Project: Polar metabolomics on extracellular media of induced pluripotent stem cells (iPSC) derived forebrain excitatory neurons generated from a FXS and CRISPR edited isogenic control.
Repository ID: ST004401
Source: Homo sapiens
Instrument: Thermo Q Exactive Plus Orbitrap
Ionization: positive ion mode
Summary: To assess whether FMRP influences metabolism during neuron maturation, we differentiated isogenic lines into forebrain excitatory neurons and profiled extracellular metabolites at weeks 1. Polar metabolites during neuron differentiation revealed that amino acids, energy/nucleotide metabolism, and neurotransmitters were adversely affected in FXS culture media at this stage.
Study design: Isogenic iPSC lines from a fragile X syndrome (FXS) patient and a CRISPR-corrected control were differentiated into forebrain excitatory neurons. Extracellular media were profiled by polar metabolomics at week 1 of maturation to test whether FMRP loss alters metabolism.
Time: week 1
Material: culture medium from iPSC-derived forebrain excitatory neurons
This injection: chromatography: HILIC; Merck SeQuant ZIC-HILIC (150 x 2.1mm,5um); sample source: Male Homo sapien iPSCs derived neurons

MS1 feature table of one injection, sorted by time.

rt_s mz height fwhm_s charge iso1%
689 118.100 1.6e4 10 - -
691 212.087 3.6e4 29 - -
691 168.077 2.2e4 15 - -
691 326.280 2.1e4 16 - -
691 154.948 2.1e4 13 - -
691 128.144 1.8e4 10 - -
691 251.054 1.8e4 12 - -
692 181.031 5.0e4 79 - -
692 212.033 4.1e4 80 - -
692 257.930 2.5e4 36 - -
692 429.279 2.4e4 47 - -
692 126.103 2.2e4 41 - -
692 211.200 2.1e4 48 - -
693 265.139 5.8e4 47 - -
693 189.160 4.8e4 15 - -
693 215.094 2.2e4 35 - -
693 155.107 2.1e4 23 - -
695 206.067 3.5e4 166 - -
695 170.093 2.2e4 35 - -
695 304.937 1.8e4 10 - -
695 184.133 1.7e4 19 - -
695 234.149 1.6e4 15 - -
696 195.974 8.0e4 77 - -
696 118.074 2.8e4 17 - -
696 157.108 2.6e4 13 - -
696 104.037 2.4e4 23 - -
696 159.100 2.4e4 20 - -
696 117.139 2.1e4 16 - -
696 182.092 2.0e4 35 - -
696 96.056 1.9e4 12 - -
696 163.033 1.9e4 15 - -
698 405.199 3.3e4 74 - -
698 154.053 2.9e4 20 - -
698 232.169 2.4e4 34 - -
698 250.093 2.0e4 15 - -
698 108.081 2.0e4 7 - -
698 150.128 2.0e4 19 - -
698 292.908 1.8e4 22 - -
699 133.097 3.1e5 19 - -
699 77.071 2.8e4 15 - -
